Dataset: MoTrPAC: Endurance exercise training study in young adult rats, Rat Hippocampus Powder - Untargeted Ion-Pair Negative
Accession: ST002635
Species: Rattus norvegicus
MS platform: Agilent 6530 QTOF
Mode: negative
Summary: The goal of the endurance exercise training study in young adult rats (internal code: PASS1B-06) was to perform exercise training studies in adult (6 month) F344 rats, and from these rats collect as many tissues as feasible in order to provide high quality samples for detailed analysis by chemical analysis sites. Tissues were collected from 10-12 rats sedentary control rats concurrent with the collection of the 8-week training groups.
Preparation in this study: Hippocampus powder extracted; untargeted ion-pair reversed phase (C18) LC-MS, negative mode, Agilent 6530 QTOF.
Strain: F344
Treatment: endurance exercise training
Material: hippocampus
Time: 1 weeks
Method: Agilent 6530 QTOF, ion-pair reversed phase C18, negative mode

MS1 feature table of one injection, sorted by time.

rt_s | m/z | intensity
505 | 463.010 | 1.1e3
508 | 816.045 | 2.9e3
509 | 1096.101 | 4.2e3
509 | 794.061 | 3.5e3
509 | 1081.141 | 3.4e3
509 | 1056.186 | 3.3e3
509 | 1163.106 | 3.2e3
509 | 819.087 | 2.7e3
509 | 507.021 | 2.5e3
509 | 835.058 | 1.9e3
509 | 1013.164 | 1.9e3
509 | 749.041 | 1.8e3
509 | 529.003 | 1.8e3
509 | 907.606 | 1.7e3
509 | 666.103 | 1.6e3
509 | 953.151 | 1.3e3
509 | 1074.659 | 1.2e3
510 | 888.632 | 3.9e3
510 | 1160.140 | 2.8e3
510 | 78.961 | 2.3e3
510 | 1098.099 | 2.2e3
510 | 62.334 | 2.1e3
510 | 319.037 | 1.9e3
510 | 707.137 | 1.9e3
510 | 897.117 | 1.8e3
510 | 670.092 | 1.8e3
510 | 1060.160 | 1.8e3
510 | 1140.106 | 1.1e3
511 | 587.149 | 3.9e3
511 | 1070.150 | 3.3e3
511 | 80.624 | 2.7e3
511 | 62.280 | 2.6e3
511 | 102.172 | 2.6e3
511 | 62.227 | 2.6e3
511 | 80.446 | 2.5e3
511 | 100.743 | 2.1e3
511 | 62.385 | 1.8e3
511 | 75.264 | 1.7e3
511 | 75.179 | 1.6e3
511 | 125.941 | 1.5e3
511 | 90.766 | 1.4e3
511 | 75.221 | 1.4e3
511 | 63.345 | 1.4e3
511 | 628.088 | 1.4e3
511 | 102.041 | 1.4e3
511 | 61.274 | 1.3e3
511 | 91.748 | 1.2e3
511 | 126.154 | 9.6e2
512 | 59.908 | 4.1e3
512 | 1059.156 | 3.6e3
512 | 60.010 | 3.4e3
512 | 59.802 | 3.3e3
512 | 61.168 | 3.2e3
512 | 124.245 | 3.1e3
512 | 79.209 | 3.0e3
512 | 80.507 | 3.0e3
512 | 79.267 | 3.0e3
512 | 60.038 | 2.9e3
512 | 80.564 | 2.9e3
512 | 79.328 | 2.5e3
512 | 89.744 | 2.4e3
512 | 102.237 | 2.3e3
512 | 79.384 | 2.3e3
512 | 60.062 | 2.3e3
512 | 89.649 | 2.1e3
512 | 100.677 | 2.0e3
512 | 61.536 | 1.9e3
512 | 81.811 | 1.8e3
512 | 80.684 | 1.7e3
512 | 91.887 | 1.6e3
512 | 688.491 | 1.6e3
512 | 74.232 | 1.6e3
512 | 100.809 | 1.6e3
512 | 60.905 | 1.5e3
512 | 80.744 | 1.5e3
512 | 100.615 | 1.5e3
512 | 106.437 | 1.5e3
512 | 60.787 | 1.5e3
512 | 107.628 | 1.4e3
512 | 126.792 | 1.3e3
512 | 103.676 | 1.2e3
512 | 125.461 | 1.2e3
512 | 103.742 | 1.2e3
512 | 76.174 | 1.2e3
512 | 62.014 | 1.1e3
512 | 1054.201 | 1.1e3
512 | 51.300 | 1.0e3
512 | 61.934 | 9.7e2
512 | 90.905 | 9.5e2
513 | 59.880 | 3.9e3
513 | 61.115 | 3.8e3
513 | 61.062 | 3.5e3
513 | 61.697 | 3.3e3
513 | 60.117 | 3.2e3
513 | 797.104 | 2.8e3
513 | 61.010 | 2.3e3
513 | 793.046 | 2.1e3
513 | 89.835 | 2.0e3
513 | 59.854 | 2.0e3
513 | 91.700 | 1.8e3
